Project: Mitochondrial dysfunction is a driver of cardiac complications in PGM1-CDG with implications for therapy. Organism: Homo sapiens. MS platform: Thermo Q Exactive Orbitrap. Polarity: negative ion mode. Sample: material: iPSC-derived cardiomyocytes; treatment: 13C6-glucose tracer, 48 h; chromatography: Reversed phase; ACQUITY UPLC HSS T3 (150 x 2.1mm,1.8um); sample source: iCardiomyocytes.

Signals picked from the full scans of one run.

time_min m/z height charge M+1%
15.51 272.114 4.7e5 - -
15.52 300.181 4.5e5 1 17
15.53 175.016 1.1e6 - -
15.53 130.944 1.1e7 - -
15.53 135.021 5.9e5 - -
15.54 119.035 4.8e6 - -
15.56 145.087 1.6e7 1 8
15.56 85.030 8.4e5 1 13
15.57 175.016 1.6e6 - -
15.57 177.023 7.5e5 - -
15.57 130.023 5.1e5 - -
15.58 130.944 1.1e7 - -
15.60 173.009 6.7e6 1 11
15.60 129.019 2.5e6 - -
15.60 176.019 6.4e5 - -
15.64 116.929 1.6e7 - -
15.64 143.035 1.4e7 1 7
15.64 200.093 3.3e6 1 10
15.64 99.045 3.3e6 1 5
15.66 193.026 2.1e6 - -
15.67 130.944 9.9e6 - -
15.67 195.033 1.2e6 - -
15.70 194.030 1.9e6 - -
15.72 119.035 5.3e6 - -
15.73 196.036 1.5e6 - -
15.73 135.021 5.2e5 - -
15.75 431.039 1.5e6 1 23
15.75 197.040 4.4e5 - -
15.76 426.022 1.4e6 - -
15.77 338.988 5.3e5 - -
15.78 345.008 1.5e7 - -
15.78 366.990 1.5e6 - -
15.79 116.929 1.3e7 - -
15.79 344.005 1.2e6 - -
15.81 341.998 5.1e5 1 16
15.81 169.985 4.9e5 - -
15.85 116.929 1.5e7 - -
15.86 99.082 5.7e5 - -
15.87 116.929 1.4e7 - -
15.92 196.036 1.1e7 1 3
